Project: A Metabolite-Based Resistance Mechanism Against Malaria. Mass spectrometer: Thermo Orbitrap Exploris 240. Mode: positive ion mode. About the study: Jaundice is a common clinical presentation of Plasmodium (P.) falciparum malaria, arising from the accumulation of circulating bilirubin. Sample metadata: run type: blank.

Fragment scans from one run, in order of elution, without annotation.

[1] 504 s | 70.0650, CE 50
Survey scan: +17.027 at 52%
strong (>30%): 70.0652
medium (5-30%): 42.9199

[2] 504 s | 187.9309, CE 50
strong (>30%): 115.7239 53.7844 139.0117 56.8800 56.3295

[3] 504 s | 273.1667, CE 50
strong (>30%): 180.0814 273.1686 167.0726

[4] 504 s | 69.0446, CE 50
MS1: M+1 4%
strong (>30%): 69.0447
medium (5-30%): 42.6600

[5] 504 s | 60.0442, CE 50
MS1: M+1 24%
strong (>30%): 60.0443 43.0178
weak (<5%): 42.0338 54.8083 57.4329

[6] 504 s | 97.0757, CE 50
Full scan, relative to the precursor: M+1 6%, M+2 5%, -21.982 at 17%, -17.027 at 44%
strong (>30%): 97.0758
medium (5-30%): 70.0653

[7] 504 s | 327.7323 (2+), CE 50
strong (>30%): 80.9479 301.4554
medium (5-30%): 100.4988 542.3934 77.2322 368.3038 233.3885 118.4332 197.3581

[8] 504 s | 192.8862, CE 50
strong (>30%): 57.5153 157.5439 70.8009 82.0239 153.3499 155.2377 159.2590

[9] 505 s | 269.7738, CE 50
strong (>30%): 80.9477 100.7677 79.4945 173.5428 61.6922 109.2025

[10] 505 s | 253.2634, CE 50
strong (>30%): 253.2652 249.3054 80.9482 54.9665 65.0987 153.8821

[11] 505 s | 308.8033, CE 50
strong (>30%): 59.0492 74.0806 166.6031 85.1420 216.6888

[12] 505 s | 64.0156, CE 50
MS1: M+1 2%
strong (>30%): 42.7811 40.7855

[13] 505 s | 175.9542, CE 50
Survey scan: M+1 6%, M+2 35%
strong (>30%): 93.9015 152.9391 53.7567 110.7177

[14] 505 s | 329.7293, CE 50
strong (>30%): 80.9477 82.9445 74.8686 126.5807 111.5412 270.1244 93.7199

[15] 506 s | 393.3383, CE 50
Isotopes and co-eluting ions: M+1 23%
strong (>30%): 322.2534
medium (5-30%): 251.1653 139.0873 78.9208 345.3409

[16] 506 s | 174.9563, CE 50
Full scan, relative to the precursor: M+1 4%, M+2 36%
strong (>30%): 133.9297 45.7634 114.4817

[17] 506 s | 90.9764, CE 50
strong (>30%): 44.2870 69.1881 48.3550

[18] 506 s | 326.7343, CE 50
strong (>30%): 80.9477 292.4894 67.1623 51.6725 170.6535 220.8001 148.2770 87.7647 50.5563 59.5478 55.6983

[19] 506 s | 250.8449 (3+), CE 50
strong (>30%): 519.7405 89.8878 480.7981 96.0575 253.0707 369.9378 167.5992

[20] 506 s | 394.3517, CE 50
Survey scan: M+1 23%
strong (>30%): 323.2552 60.1694 182.0691 217.6726 311.9933 127.2257 83.5946 136.6557 118.4738 67.7207

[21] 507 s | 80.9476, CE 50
strong (>30%): 80.9478
medium (5-30%): 44.3633

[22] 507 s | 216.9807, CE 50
strong (>30%): 80.9479
medium (5-30%): 135.8376 62.8883

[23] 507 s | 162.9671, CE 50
strong (>30%): 96.3171 50.1638 108.4044 128.6673

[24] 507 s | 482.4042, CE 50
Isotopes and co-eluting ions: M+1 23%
strong (>30%): 189.6483 137.3037 125.7486 55.8945

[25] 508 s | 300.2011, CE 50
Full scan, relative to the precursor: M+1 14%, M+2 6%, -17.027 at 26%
strong (>30%): 89.0601 83.0564 54.1435 59.1666 60.8114 154.0405

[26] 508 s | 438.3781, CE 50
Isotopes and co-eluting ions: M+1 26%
strong (>30%): 94.0322 107.0934 56.4885 89.0601 56.7022

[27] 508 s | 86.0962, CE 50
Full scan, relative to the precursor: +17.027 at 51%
strong (>30%): 86.0965
medium (5-30%): 69.6979

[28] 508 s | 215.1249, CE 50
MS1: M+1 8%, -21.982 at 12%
strong (>30%): 215.1248 66.2426 125.7147 97.0291 64.2558 163.2276 152.6021

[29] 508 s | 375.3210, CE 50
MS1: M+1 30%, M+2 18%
strong (>30%): 73.9368 124.6291 149.5861 54.1187

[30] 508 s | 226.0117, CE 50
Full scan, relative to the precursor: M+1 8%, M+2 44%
strong (>30%): 161.2424 205.6548 86.9239 155.5828

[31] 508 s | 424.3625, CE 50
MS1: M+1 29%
strong (>30%): 94.7773 99.1106 89.0600 113.7828 62.2982 268.4571 54.5244 72.9864

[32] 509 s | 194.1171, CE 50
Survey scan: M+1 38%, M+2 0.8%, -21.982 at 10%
strong (>30%): 135.0438 194.1170
medium (5-30%): 58.0650 107.0488 176.0706

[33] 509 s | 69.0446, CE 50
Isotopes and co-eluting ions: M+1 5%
strong (>30%): 69.0446
medium (5-30%): 61.5822 46.9323 61.7063 62.8574

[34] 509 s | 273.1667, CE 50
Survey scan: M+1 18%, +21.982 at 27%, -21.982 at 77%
strong (>30%): 273.1678 130.6020 58.0647 146.5205 82.3815 62.4128

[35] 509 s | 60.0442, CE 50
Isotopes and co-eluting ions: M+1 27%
strong (>30%): 60.0443 43.0178
weak (<5%): 42.0336

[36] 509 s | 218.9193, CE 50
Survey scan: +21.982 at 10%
strong (>30%): 82.9449 67.4329 116.4360
medium (5-30%): 78.6897 60.5294 71.1283

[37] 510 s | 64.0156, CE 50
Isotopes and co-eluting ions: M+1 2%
strong (>30%): 64.0158 42.3746 58.2324 51.0205

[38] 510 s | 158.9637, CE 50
strong (>30%): 90.9766 44.0494 59.5218 94.5742 148.2603 104.7549 110.8129 81.7091 59.3280 44.1050 137.2712 44.1914 43.4061

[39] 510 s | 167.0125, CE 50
strong (>30%): 84.9598 68.4517 70.0652 57.2739 85.1849

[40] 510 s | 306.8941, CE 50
strong (>30%): 90.9769 261.1376 187.0535
medium (5-30%): 264.9974 86.9598
